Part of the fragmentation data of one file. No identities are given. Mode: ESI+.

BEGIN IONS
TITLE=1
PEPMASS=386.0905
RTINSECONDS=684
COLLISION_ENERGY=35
306.143 100
136.078 28
306.120 11
169.109 6
307.124 6
END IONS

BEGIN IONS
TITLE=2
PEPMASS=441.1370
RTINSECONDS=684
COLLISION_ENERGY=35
265.105 100
265.141 14
423.128 9
266.108 9
315.180 8
381.999 8
422.138 7
343.107 5
336.079 5
423.001 5
257.133 4
413.168 4
256.130 4
178.229 4
END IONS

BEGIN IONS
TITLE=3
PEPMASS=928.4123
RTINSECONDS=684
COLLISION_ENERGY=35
701.838 100
702.339 68
782.864 30
600.298 28
274.092 26
783.365 21
366.139 20
856.451 19
657.235 15
702.840 15
669.308 14
530.269 14
600.800 14
292.103 10
END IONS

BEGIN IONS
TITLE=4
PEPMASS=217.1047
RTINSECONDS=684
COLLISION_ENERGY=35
212.984 100
194.002 66
194.983 63
176.972 55
193.990 36
199.112 34
208.014 31
213.007 24
171.117 18
212.000 16
199.097 14
198.113 14
157.101 13
189.127 13
END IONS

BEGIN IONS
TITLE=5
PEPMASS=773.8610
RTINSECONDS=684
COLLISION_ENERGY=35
695.815 100
696.317 65
696.818 17
724.326 16
724.828 11
672.813 5
673.315 4
725.330 3
721.339 3
567.277 2
721.839 2
END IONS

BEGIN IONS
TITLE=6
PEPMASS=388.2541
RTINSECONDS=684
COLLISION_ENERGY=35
371.133 100
372.109 6
372.118 6
END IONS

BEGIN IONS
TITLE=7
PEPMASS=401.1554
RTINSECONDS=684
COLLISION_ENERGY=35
107.050 100
225.115 62
323.122 46
225.128 41
165.094 33
323.098 26
225.101 23
385.220 21
383.145 18
299.095 18
371.240 17
237.078 16
189.095 15
385.189 12
END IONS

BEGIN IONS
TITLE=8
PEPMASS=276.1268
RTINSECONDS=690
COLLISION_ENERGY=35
252.882 100
252.864 98
253.030 56
196.040 49
231.120 48
231.106 46
196.029 45
233.077 42
233.062 41
260.112 41
260.094 40
253.047 39
196.066 24
235.019 23
END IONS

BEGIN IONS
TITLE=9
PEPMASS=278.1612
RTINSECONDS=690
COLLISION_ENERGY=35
176.042 100
END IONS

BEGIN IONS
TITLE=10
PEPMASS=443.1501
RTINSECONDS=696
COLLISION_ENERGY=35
385.144 100
399.186 12
386.148 10
353.181 7
423.144 4
323.170 3
426.014 3
387.003 3
267.122 2
END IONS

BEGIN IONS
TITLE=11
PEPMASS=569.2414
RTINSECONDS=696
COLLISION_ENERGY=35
393.161 100
394.098 3
394.118 2
END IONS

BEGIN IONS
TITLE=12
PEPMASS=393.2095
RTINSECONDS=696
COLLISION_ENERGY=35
393.209 100
217.085 70
300.109 60
375.141 47
217.047 32
218.042 28
216.088 24
319.085 22
361.125 19
218.117 16
376.112 15
375.069 14
196.133 14
218.079 13
END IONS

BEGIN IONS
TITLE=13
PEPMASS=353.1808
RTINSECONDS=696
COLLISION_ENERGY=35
323.170 100
235.118 33
103.039 22
279.144 21
295.175 15
191.091 14
324.173 14
147.065 13
267.144 11
207.123 9
251.149 9
147.102 9
133.086 7
165.112 7
END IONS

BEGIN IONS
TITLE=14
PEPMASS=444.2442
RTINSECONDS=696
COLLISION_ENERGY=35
399.186 100
353.181 54
323.170 19
426.015 18
387.004 16
386.148 11
400.189 9
235.118 8
400.035 7
354.184 6
279.144 6
191.091 4
399.027 3
297.155 3
END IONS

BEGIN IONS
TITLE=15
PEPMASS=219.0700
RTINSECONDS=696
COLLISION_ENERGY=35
190.067 100
168.054 30
181.062 19
196.067 6
203.110 4
146.041 4
159.049 3
END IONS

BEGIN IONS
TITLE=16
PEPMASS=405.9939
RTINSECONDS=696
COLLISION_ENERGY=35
317.962 100
308.026 92
299.952 90
326.037 36
349.183 26
387.983 22
309.029 9
405.993 8
302.011 7
335.973 7
388.011 7
231.063 7
213.076 6
346.001 5
END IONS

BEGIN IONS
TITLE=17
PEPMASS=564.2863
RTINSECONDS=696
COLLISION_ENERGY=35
371.241 100
371.264 5
END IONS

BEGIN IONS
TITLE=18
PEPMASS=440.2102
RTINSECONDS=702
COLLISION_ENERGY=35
422.215 100
283.177 84
422.179 66
283.157 44
333.162 43
255.164 38
422.152 38
302.192 37
352.177 32
256.184 25
333.137 23
319.200 22
423.162 21
394.219 20
END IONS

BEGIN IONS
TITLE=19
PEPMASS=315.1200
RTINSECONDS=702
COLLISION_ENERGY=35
227.104 100
109.101 7
271.029 6
288.087 6
270.076 3
228.107 3
298.071 2
END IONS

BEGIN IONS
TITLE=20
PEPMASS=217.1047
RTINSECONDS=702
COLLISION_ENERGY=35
172.076 100
193.990 88
212.985 77
176.972 58
194.983 54
189.082 52
203.061 46
199.112 40
155.070 39
212.001 36
208.014 29
214.041 28
176.051 28
157.102 27
END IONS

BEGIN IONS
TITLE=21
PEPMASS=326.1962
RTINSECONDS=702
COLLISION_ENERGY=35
123.082 100
208.033 40
249.118 33
133.088 31
145.052 31
309.095 28
238.993 26
165.094 24
307.184 17
208.021 17
249.102 15
309.071 14
85.029 14
267.130 13
END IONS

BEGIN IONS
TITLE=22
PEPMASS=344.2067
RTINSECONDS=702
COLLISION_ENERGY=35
285.121 100
240.137 43
327.212 38
137.098 36
165.094 30
327.187 21
240.122 20
286.145 18
221.122 18
203.111 15
155.109 14
119.087 13
144.104 11
268.134 10
END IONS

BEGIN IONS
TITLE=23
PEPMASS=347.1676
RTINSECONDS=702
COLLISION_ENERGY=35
261.138 100
261.120 48
241.140 18
269.136 12
240.137 10
287.148 8
241.124 8
269.117 6
287.126 6
239.133 5
330.108 5
262.141 5
329.217 5
289.114 4
END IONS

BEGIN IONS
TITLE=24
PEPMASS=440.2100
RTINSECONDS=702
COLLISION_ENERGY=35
301.167 100
422.178 39
333.162 30
283.157 29
302.192 23
351.146 21
352.177 19
256.184 17
333.137 16
422.215 16
422.151 14
319.200 13
423.162 12
394.219 12
END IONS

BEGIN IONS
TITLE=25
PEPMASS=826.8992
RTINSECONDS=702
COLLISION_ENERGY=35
691.340 100
780.378 73
695.336 62
780.879 54
424.219 52
789.386 33
521.272 32
692.343 29
428.214 26
788.394 23
753.864 22
696.338 16
634.319 16
754.366 16
END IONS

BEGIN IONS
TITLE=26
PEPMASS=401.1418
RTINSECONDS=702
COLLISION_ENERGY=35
225.110 100
385.207 29
226.113 6
354.184 3
383.131 3
373.914 3
359.887 2
END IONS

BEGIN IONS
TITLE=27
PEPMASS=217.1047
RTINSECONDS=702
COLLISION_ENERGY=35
213.007 100
194.997 55
212.984 28
194.974 26
199.112 24
199.021 22
85.028 21
175.123 18
198.113 17
121.084 17
190.086 15
200.128 14
201.094 14
120.081 12
END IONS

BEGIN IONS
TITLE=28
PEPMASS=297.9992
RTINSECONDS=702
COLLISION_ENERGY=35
222.967 100
143.010 91
218.042 74
281.149 10
279.232 6
136.062 5
223.971 5
144.014 5
237.018 5
240.978 4
219.046 4
255.029 4
191.118 3
279.134 3
END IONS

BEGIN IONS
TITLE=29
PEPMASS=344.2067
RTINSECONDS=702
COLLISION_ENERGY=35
239.134 100
285.121 12
240.137 9
137.098 9
267.130 8
165.094 7
327.211 6
286.145 6
267.112 4
221.122 4
203.111 3
327.186 3
286.125 3
155.109 3
END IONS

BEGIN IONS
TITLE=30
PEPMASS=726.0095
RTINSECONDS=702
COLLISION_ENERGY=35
286.140 100
682.826 36
683.326 31
640.783 27
640.282 22
584.266 19
683.830 11
287.143 10
641.284 10
374.084 8
513.845 6
527.246 6
677.651 5
677.321 4
END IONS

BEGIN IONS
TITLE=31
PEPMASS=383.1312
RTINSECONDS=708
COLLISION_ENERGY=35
199.026 100
206.049 13
208.107 12
181.014 9
207.053 6
206.037 5
361.036 4
200.029 4
181.004 3
208.094 3
361.007 2
365.133 2
207.040 2
END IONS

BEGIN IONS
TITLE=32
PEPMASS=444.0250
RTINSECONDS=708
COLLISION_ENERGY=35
425.993 100
386.985 88
398.034 25
369.006 15
426.996 13
241.081 10
343.025 10
388.020 9
427.033 9
370.013 9
382.038 9
401.053 7
408.019 6
400.049 6
END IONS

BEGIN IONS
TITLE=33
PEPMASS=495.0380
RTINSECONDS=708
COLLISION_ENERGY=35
416.064 100
299.972 24
336.017 23
375.030 18
433.108 16
335.991 13
419.985 11
375.000 10
433.070 10
416.040 9
421.025 9
319.009 8
438.033 6
420.988 5
END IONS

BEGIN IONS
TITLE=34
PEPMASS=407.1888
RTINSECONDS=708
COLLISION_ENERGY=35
349.195 100
349.167 12
349.216 5
END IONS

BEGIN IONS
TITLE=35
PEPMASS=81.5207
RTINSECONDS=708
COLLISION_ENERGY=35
56.965 100
79.018 72
70.013 12
END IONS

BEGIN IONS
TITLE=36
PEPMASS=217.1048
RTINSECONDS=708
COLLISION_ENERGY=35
172.080 100
176.977 34
193.996 16
194.979 15
205.042 14
194.968 13
205.029 13
199.081 9
189.096 9
193.984 9
199.070 8
199.994 8
199.104 7
194.007 7
END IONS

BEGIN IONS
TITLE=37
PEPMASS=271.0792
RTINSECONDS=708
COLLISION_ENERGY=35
225.066 100
225.044 78
225.030 73
239.113 24
239.098 23
253.089 22
153.056 21
213.119 20
213.106 19
253.105 19
231.014 16
154.036 15
253.077 14
230.990 13
END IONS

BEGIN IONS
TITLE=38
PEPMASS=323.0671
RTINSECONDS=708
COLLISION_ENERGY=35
221.990 100
152.034 14
305.114 13
240.001 7
305.091 6
293.059 5
236.041 5
305.066 5
235.042 4
323.071 4
203.979 4
239.986 3
293.038 3
215.079 3
END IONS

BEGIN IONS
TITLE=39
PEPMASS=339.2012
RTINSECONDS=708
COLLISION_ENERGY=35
133.088 100
253.171 85
131.072 83
163.099 71
209.143 48
219.128 47
221.143 45
295.184 44
89.061 39
207.127 38
265.172 35
177.106 31
147.104 31
103.076 26
END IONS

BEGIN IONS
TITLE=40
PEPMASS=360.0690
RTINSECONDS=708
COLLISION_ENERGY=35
280.167 100
184.037 96
199.021 44
183.099 25
245.128 24
303.141 15
183.080 14
245.013 13
281.171 12
277.163 11
343.115 10
273.008 9
318.979 9
217.133 8
END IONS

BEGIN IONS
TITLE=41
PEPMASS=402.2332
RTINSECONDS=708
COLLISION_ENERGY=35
385.202 100
386.038 19
END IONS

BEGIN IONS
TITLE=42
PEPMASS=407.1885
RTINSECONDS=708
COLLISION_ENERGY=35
349.154 100
349.975 4
350.040 3
END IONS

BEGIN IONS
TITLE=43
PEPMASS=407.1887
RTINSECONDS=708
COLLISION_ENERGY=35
349.177 100
350.023 4
350.109 3
END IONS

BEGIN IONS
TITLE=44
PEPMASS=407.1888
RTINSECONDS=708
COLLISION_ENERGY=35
349.161 100
350.139 4
350.033 3
END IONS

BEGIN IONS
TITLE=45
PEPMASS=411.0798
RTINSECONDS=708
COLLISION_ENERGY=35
336.033 100
310.078 5
352.203 5
354.070 5
366.215 4
278.050 3
366.094 3
352.175 3
354.042 3
310.055 3
355.073 3
350.030 3
366.185 2
END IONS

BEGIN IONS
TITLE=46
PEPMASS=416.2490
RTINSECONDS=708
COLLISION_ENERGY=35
385.189 100
386.224 18
359.065 11
367.209 10
402.065 8
372.107 7
359.037 7
367.179 6
402.031 5
339.212 4
372.077 4
235.123 3
279.152 3
399.081 3
END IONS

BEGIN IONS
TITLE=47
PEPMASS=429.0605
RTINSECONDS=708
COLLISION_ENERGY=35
354.040 100
234.013 17
373.055 14
355.043 13
253.147 10
327.149 9
385.082 9
386.069 8
385.058 8
328.060 8
373.025 8
385.220 7
216.002 6
310.049 6
END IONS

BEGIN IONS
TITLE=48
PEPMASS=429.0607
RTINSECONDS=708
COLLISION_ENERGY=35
252.025 100
354.013 72
372.022 65
309.049 24
385.083 9
373.025 8
386.069 8
385.059 8
234.013 7
253.028 7
385.030 7
310.026 6
270.036 5
226.044 5
END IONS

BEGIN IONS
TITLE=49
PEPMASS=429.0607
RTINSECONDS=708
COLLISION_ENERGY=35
270.036 100
309.049 76
234.013 58
372.022 53
373.055 50
270.017 49
355.044 48
309.026 42
393.199 34
253.167 34
253.148 33
373.025 31
411.212 28
233.998 27
END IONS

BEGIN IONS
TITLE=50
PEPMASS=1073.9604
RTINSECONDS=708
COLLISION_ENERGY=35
701.838 100
702.339 67
928.914 42
782.864 38
928.412 37
783.366 32
856.451 27
669.309 22
600.298 20
657.234 17
495.182 16
702.841 15
1059.531 15
929.414 14
END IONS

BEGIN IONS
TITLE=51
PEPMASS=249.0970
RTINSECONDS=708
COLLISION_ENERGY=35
185.050 100
203.098 98
203.085 92
203.061 84
157.045 84
185.039 75
203.049 33
193.128 32
193.117 29
231.093 25
231.108 25
226.947 24
226.961 24
175.065 16
END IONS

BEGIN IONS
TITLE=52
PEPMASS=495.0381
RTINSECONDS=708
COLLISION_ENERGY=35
415.096 100
415.124 5
416.064 3
END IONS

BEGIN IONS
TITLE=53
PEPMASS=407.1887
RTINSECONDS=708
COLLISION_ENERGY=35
349.195 100
349.216 5
END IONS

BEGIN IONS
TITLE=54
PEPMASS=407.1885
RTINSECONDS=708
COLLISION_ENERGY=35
349.146 100
350.118 3
END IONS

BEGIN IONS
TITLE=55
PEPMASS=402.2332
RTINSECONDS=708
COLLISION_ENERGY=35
385.153 100
386.121 7
END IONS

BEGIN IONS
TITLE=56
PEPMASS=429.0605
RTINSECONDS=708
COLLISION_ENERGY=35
354.040 100
372.022 49
234.013 23
252.025 16
309.049 10
291.017 9
355.044 7
354.063 5
385.058 5
386.070 5
385.031 4
270.017 4
386.038 4
373.025 3
END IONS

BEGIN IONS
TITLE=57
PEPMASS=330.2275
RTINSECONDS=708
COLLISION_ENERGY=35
312.060 100
274.008 99
253.150 95
151.114 65
133.103 52
255.996 52
273.988 49
253.133 46
255.036 30
255.979 26
109.103 25
313.066 25
286.001 24
312.037 20
END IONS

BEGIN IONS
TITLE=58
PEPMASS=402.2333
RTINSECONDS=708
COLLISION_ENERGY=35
385.220 100
385.189 58
386.223 13
385.245 5
386.191 3
END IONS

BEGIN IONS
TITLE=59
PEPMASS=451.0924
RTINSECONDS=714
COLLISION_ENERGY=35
363.052 100
433.098 67
257.054 24
433.060 18
359.069 15
392.056 13
376.023 12
364.055 12
394.035 12
275.065 11
393.064 10
434.102 10
377.081 10
359.041 9
END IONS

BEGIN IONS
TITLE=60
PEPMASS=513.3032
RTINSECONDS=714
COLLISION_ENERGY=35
229.160 100
496.298 23
495.266 22
496.250 20
399.274 13
478.285 10
285.164 8
399.241 8
495.314 8
470.142 7
478.241 7
230.164 6
287.188 6
228.140 6
END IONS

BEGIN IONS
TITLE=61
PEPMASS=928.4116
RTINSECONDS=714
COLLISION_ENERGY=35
701.838 100
702.339 62
782.865 37
783.366 29
600.298 21
669.309 20
366.139 18
856.451 17
274.092 16
657.234 14
600.800 13
530.268 9
734.367 9
825.412 9
END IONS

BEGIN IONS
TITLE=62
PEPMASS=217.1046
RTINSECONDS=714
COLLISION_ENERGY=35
176.977 100
180.143 88
180.133 79
172.080 54
193.996 52
194.979 46
194.968 44
193.984 34
126.094 29
194.007 22
199.982 20
199.994 19
189.096 19
199.105 18
END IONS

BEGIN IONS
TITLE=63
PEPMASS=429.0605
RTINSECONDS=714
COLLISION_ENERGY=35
291.037 100
270.036 76
309.049 55
291.016 52
372.022 40
270.017 38
234.013 36
373.055 33
309.026 30
355.044 30
411.178 26
253.147 23
373.025 21
385.084 19
END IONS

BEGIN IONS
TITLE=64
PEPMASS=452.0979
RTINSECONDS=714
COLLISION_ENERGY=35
393.210 100
408.108 47
394.213 27
350.066 15
395.100 8
353.957 7
409.174 7
306.040 6
409.112 6
276.122 5
407.188 5
363.163 5
233.070 3
275.089 3
END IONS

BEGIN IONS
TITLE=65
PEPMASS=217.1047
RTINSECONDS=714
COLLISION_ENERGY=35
176.972 100
194.974 61
193.990 49
199.112 23
172.076 22
199.988 21
194.997 19
190.003 17
194.002 17
208.014 17
176.986 16
198.113 13
189.128 13
171.117 13
END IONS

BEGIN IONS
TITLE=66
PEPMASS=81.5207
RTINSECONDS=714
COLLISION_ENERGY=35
70.014 100
56.966 33
79.017 31
61.008 20
END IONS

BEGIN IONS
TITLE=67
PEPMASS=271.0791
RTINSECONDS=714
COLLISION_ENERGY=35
225.030 100
225.044 32
153.056 30
183.032 16
151.004 15
183.021 14
179.036 12
179.026 10
226.083 10
226.069 9
253.077 8
253.060 7
217.067 7
243.056 6
END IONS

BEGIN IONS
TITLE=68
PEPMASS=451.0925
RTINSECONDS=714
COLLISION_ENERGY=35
433.060 100
433.098 81
394.035 45
257.054 36
275.065 30
392.056 30
376.023 28
364.055 26
393.064 25
363.023 25
257.037 25
377.081 24
434.102 23
359.069 23
END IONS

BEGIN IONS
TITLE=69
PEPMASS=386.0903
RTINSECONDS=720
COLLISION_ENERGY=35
306.120 100
307.146 22
307.123 12
211.135 8
211.122 3
209.120 3
168.105 2
END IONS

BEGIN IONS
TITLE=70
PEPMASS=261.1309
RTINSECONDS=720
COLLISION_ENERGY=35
239.032 100
239.048 99
237.901 92
237.916 89
243.130 87
243.115 72
182.086 53
182.076 50
255.911 28
234.086 27
255.928 27
234.071 26
244.088 24
237.890 24
END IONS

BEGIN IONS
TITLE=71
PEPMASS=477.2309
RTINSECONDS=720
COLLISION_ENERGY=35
477.230 100
417.108 9
379.035 9
364.197 7
459.139 6
434.939 6
301.155 5
301.105 5
302.139 4
433.202 3
302.101 3
334.151 3
418.111 1
459.090 1
END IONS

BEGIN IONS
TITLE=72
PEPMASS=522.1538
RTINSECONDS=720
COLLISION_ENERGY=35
347.136 100
374.103 74
328.121 58
347.108 53
374.072 44
313.151 39
198.062 33
328.096 31
313.128 22
489.194 21
489.148 14
318.989 13
198.051 13
300.977 9
END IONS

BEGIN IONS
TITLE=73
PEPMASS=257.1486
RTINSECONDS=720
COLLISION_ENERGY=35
147.080 100
212.135 90
212.122 83
111.083 71
239.131 70
84.046 53
128.110 48
101.073 46
211.151 31
211.137 30
194.025 21
239.147 19
194.013 18
83.062 18
END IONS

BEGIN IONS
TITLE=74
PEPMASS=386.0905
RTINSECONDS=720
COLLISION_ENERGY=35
306.143 100
211.135 3
168.105 3
END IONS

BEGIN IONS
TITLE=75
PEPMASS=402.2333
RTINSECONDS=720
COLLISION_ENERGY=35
385.128 100
386.060 15
END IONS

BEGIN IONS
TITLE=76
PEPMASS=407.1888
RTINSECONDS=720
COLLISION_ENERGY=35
349.115 100
350.030 3
350.039 3
END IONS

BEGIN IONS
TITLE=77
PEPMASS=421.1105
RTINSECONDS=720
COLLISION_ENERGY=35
245.085 100
245.069 51
246.088 8
246.072 4
END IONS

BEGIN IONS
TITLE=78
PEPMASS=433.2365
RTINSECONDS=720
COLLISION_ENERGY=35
253.150 100
298.210 27
257.125 24
374.176 14
298.188 13
312.226 13
257.108 13
130.088 13
144.104 11
254.153 10
372.233 10
374.145 8
312.203 7
169.125 7
END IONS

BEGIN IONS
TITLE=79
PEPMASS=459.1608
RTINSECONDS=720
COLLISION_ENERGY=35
223.088 100
283.137 27
399.143 22
224.105 19
399.109 16
283.117 12
381.132 11
283.159 10
205.090 10
224.091 8
399.083 7
381.100 6
178.228 6
283.042 5
END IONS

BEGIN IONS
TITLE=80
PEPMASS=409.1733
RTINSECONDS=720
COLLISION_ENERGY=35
233.141 100
234.145 10
233.080 3
END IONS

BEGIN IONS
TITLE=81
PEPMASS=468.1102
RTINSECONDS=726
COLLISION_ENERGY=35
388.168 100
388.193 6
389.137 4
END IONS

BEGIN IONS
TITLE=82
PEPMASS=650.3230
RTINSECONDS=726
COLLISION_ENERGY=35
429.233 100
474.290 14
474.200 12
430.236 10
437.028 9
473.197 7
411.222 6
235.117 4
516.985 4
323.169 3
383.227 3
516.714 2
385.207 2
438.034 2
END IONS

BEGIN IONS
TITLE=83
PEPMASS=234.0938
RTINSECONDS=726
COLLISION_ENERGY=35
205.085 100
183.072 65
161.060 20
183.083 16
174.077 7
181.067 7
181.057 7
139.055 5
225.081 5
213.071 5
225.096 5
152.063 5
213.084 4
190.073 3
END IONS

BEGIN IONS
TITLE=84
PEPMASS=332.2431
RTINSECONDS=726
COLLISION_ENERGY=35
255.149 100
153.130 74
256.169 20
171.141 12
135.119 11
305.076 10
196.000 10
256.152 9
314.094 9
157.052 9
314.152 7
314.072 6
305.054 6
154.133 6
END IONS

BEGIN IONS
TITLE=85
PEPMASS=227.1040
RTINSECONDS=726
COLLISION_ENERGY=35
205.091 100
183.078 15
161.065 6
END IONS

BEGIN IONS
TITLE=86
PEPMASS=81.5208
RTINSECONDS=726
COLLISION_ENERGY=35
56.965 100
79.018 80
70.013 8
END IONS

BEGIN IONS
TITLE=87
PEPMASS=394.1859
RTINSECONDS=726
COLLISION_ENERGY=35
195.069 100
183.124 60
150.094 30
183.114 20
362.172 12
165.094 11
219.068 9
251.143 8
377.097 8
196.073 8
178.230 7
362.143 7
297.097 7
119.051 7
END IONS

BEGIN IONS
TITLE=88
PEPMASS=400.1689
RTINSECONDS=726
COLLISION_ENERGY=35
352.213 100
352.186 58
225.115 11
352.235 5
269.082 5
269.063 3
222.116 3
353.189 2
270.085 2
END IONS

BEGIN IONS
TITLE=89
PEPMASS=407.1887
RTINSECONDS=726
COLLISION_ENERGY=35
349.093 100
350.070 11
END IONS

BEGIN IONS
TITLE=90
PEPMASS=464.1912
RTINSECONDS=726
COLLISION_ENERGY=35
389.137 100
213.096 38
213.083 16
390.140 14
390.107 9
389.162 6
214.099 3
407.203 2
287.212 2
END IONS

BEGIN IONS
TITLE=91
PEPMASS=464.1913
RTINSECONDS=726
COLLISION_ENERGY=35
375.107 100
213.091 32
405.014 23
288.122 19
271.144 18
376.111 15
289.105 14
441.965 12
287.148 12
288.160 11
289.141 11
440.970 10
289.054 9
447.175 7
END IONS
